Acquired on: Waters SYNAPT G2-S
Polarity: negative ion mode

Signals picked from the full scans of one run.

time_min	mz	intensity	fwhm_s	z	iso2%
8.72	281.249	6.8e2	4	-	-
8.72	809.397	3.9e2	34	-	-
8.74	634.336	1.2e3	3	-	-
8.75	529.304	4.5e2	7	-	-
8.77	250.145	3.3e3	6	-	-
8.77	594.340	1.4e3	6	-	-
8.77	345.171	1.4e3	7	1	-
8.77	271.228	7.1e2	5	-	-
8.77	171.947	4.3e2	15	-	-
8.79	295.228	3.0e3	6	1	-
8.79	395.153	1.3e3	6	-	-
8.85	299.096	5.1e3	4	-	-
8.85	580.363	3.8e3	3	-	-
8.87	462.300	1.4e3	3	-	-
8.87	595.291	8.9e2	37	-	-
8.87	325.185	3.4e2	38	-	-
8.89	415.175	4.3e2	6	-	-
8.90	347.187	5.6e3	11	1	-
8.90	552.368	3.4e3	4	1	-
8.90	492.347	2.3e3	3	-	-
8.90	572.294	3.4e2	21	-	-
8.92	399.186	1.0e3	5	-	-
8.92	367.245	5.0e2	7	-	-
8.94	367.248	4.7e2	9	-	-
8.95	344.153	4.0e2	28	-	-
8.95	370.149	3.4e2	19	-	-
8.97	278.115	8.1e2	5	-	-
9.02	610.375	4.0e3	5	1	-
9.02	369.145	2.4e3	13	-	-
9.02	325.112	1.4e3	5	-	-
9.02	550.352	8.9e2	6	-	-
9.02	385.120	3.5e2	13	-	-
9.03	359.187	5.0e2	7	1	-
9.03	387.218	4.9e2	6	-	-
9.03	956.462	4.5e2	9	-	-
9.05	313.112	1.2e3	4	-	-
9.05	571.291	1.1e3	27	-	-
9.05	596.295	3.3e2	6	-	-
9.05	795.409	3.1e2	22	-	-
9.07	793.405	1.5e3	13	-	-
9.07	794.419	4.3e2	10	-	-
9.09	312.206	1.6e3	3	-	-
9.09	293.179	5.8e2	24	-	-
9.10	297.244	1.8e3	11	1	-
9.12	351.128	4.5e3	3	-	-
9.12	451.202	1.6e3	17	1	-
9.12	429.264	1.6e3	6	-	-
9.12	397.170	9.9e2	4	1	-
9.12	269.213	6.3e2	6	-	-
9.12	636.392	6.1e2	4	-	-
9.12	309.145	5.6e2	5	-	-
9.12	500.232	3.4e2	16	-	-
9.14	313.112	1.7e3	4	-	-
9.14	745.393	8.0e2	8	-	-
9.14	265.108	7.9e2	15	-	-
9.14	193.087	3.6e2	46	-	-
9.15	292.132	1.3e3	5	-	-
9.15	429.192	5.8e2	10	-	-
9.18	429.189	3.3e2	10	-	-
9.20	271.228	8.5e2	7	-	-
9.22	480.311	1.8e3	4	-	-
9.23	283.264	5.8e2	6	-	-
9.29	184.099	3.8e2	14	-	-
9.30	339.127	2.6e3	4	1	-
9.34	498.932	3.2e2	15	-	-
9.37	112.985	7.6e2	45	-	-
9.37	118.924	6.6e2	16	-	-
9.38	429.162	2.1e3	5	-	-
9.38	425.166	1.0e3	7	-	-
9.38	464.315	3.8e2	7	-	-
9.38	411.190	3.2e2	7	-	-
9.40	271.229	5.8e3	3	-	-
9.40	188.986	6.1e2	43	-	-
9.42	351.219	3.8e3	6	1	4
9.42	429.266	3.4e3	4	1	-
9.42	325.133	2.0e3	7	-	-
9.42	227.201	1.4e3	4	-	-
9.42	355.123	8.0e2	3	-	-
9.42	186.930	3.9e2	13	-	-
9.42	339.201	3.7e2	9	-	-
9.43	427.181	1.5e3	6	1	-
9.43	299.260	1.4e3	8	-	-
9.43	350.006	3.4e2	11	-	-
9.45	554.384	7.2e2	3	-	-
9.45	793.410	4.3e2	19	-	-
9.45	449.329	4.2e2	4	-	-
9.45	557.022	3.6e2	5	-	-
9.47	409.237	6.2e2	13	-	-
9.47	443.301	3.9e2	8	-	-
9.47	491.359	3.2e2	6	-	-
9.49	253.217	3.7e3	3	1	-
9.49	351.149	2.1e3	8	-	-
9.49	321.206	1.0e3	9	-	-
9.49	297.244	9.6e2	4	-	-
9.49	381.139	9.3e2	6	1	-
9.49	248.961	4.4e2	12	-	-
9.49	431.157	3.9e2	7	-	-
9.50	178.051	4.6e2	12	-	-
9.50	435.207	4.5e2	16	-	-
9.50	379.269	4.3e2	27	1	-
9.52	381.174	5.8e2	19	-	-
9.55	355.158	4.8e3	10	1	-
9.57	541.031	5.9e2	62	-	-
9.57	204.981	4.4e2	36	-	-
9.58	285.117	1.2e3	7	1	-
9.58	551.250	9.9e2	15	1	22
9.58	283.111	6.9e2	9	-	-
9.58	193.088	3.7e2	21	-	-
9.60	347.221	5.3e3	3	-	-
9.60	377.165	4.3e3	4	1	-
9.60	365.234	2.6e3	5	1	-
9.60	407.154	2.5e3	4	-	-
9.60	136.891	6.5e2	4	-	-
9.60	437.224	5.9e2	19	-	-
9.60	263.132	4.3e2	8	-	-
9.62	415.250	2.1e3	8	-	-
9.62	367.265	1.0e3	3	-	-
9.62	483.274	4.1e2	7	1	-
9.62	263.059	4.0e2	14	-	-
9.63	153.019	5.7e2	51	-	-
9.63	397.169	4.2e2	12	-	-
9.63	238.837	3.2e2	9	-	-
9.65	327.128	1.2e3	20	-	-
9.65	525.035	4.3e2	29	-	-
9.67	433.333	7.8e2	4	-	-
9.67	339.127	3.7e2	14	-	-
9.69	413.271	3.0e3	4	-	-
9.69	339.148	1.1e3	5	-	-
9.69	429.195	7.1e2	6	-	-
9.69	241.218	5.7e2	6	-	-
9.69	422.987	4.0e2	8	-	-
9.69	438.959	3.8e2	25	-	-
9.70	457.320	5.9e2	6	-	-
9.70	377.274	4.1e2	37	-	-
9.70	369.140	3.7e2	8	-	-
9.73	406.178	3.4e2	9	-	-
9.75	267.233	3.8e2	6	-	-
9.77	365.165	4.6e2	6	-	-
9.77	530.069	3.2e2	25	-	-
9.78	429.265	5.0e2	4	-	-
9.78	325.184	3.4e2	5	-	-
9.80	571.295	3.1e2	15	-	-
9.82	369.174	9.8e2	18	1	-
9.82	529.067	8.4e2	27	-	-
9.87	383.190	4.1e3	21	1	9
9.87	431.193	1.5e3	18	1	-
9.93	433.237	7.5e2	49	-	-
9.93	135.971	7.1e2	55	-	-
9.95	657.342	8.9e2	9	1	-
9.97	383.154	2.0e3	4	1	-
9.97	695.327	1.1e3	7	-	-
9.97	299.260	8.0e2	4	-	-
9.98	353.164	4.0e3	5	1	-
9.98	323.220	1.8e3	6	-	-
9.98	136.891	9.7e2	27	-	-
9.98	385.163	7.5e2	5	-	-
9.98	309.102	6.8e2	25	-	-
9.98	114.933	3.5e2	26	-	-
10.00	117.928	7.9e2	50	-	-
10.02	379.180	4.2e3	4	1	-
10.02	499.364	7.5e2	8	-	-
10.02	341.005	3.6e2	7	-	-
10.03	349.236	2.3e3	3	-	-
10.03	134.894	2.0e3	98	-	-
10.03	409.169	1.6e3	4	-	-
10.03	785.339	1.3e3	4	-	-
10.10	407.190	2.6e3	4	-	-
10.10	238.836	6.6e2	53	-	-
10.10	135.894	3.7e2	39	-	-
10.11	217.854	4.6e2	28	-	-
10.11	207.994	3.8e2	9	-	-
10.11	385.194	3.4e2	12	-	-
10.13	200.859	1.6e3	29	-	-
10.15	338.761	3.2e2	23	-	-
10.17	341.143	7.8e2	16	1	-
10.17	433.189	6.0e2	37	-	-
10.18	407.190	1.6e3	4	-	-
10.20	222.841	4.1e2	41	-	-
10.20	146.966	3.2e2	18	-	-
10.22	495.314	5.9e2	10	1	-
10.22	200.994	4.8e2	22	-	-
10.22	437.221	4.6e2	15	-	-
10.22	274.885	3.6e2	27	-	-
10.25	256.846	3.9e2	24	-	-
10.25	357.166	3.4e2	12	-	-
10.28	216.854	1.7e3	47	-	-
10.28	194.906	9.0e2	38	-	-
10.28	118.926	5.3e2	12	-	-
10.30	331.192	3.8e3	11	1	-
10.30	367.180	5.0e2	7	-	-
10.33	144.923	1.0e3	51	-	-
10.35	395.189	6.0e2	6	-	-
10.35	199.851	5.3e2	39	-	-
10.35	283.138	4.1e2	5	-	-
10.37	669.461	7.1e2	4	-	-
10.37	323.106	4.1e2	5	-	-
10.38	333.136	1.1e3	13	1	-
10.38	836.589	7.5e2	8	-	-
10.38	350.128	3.7e2	10	-	-
10.38	421.040	3.5e2	9	-	-
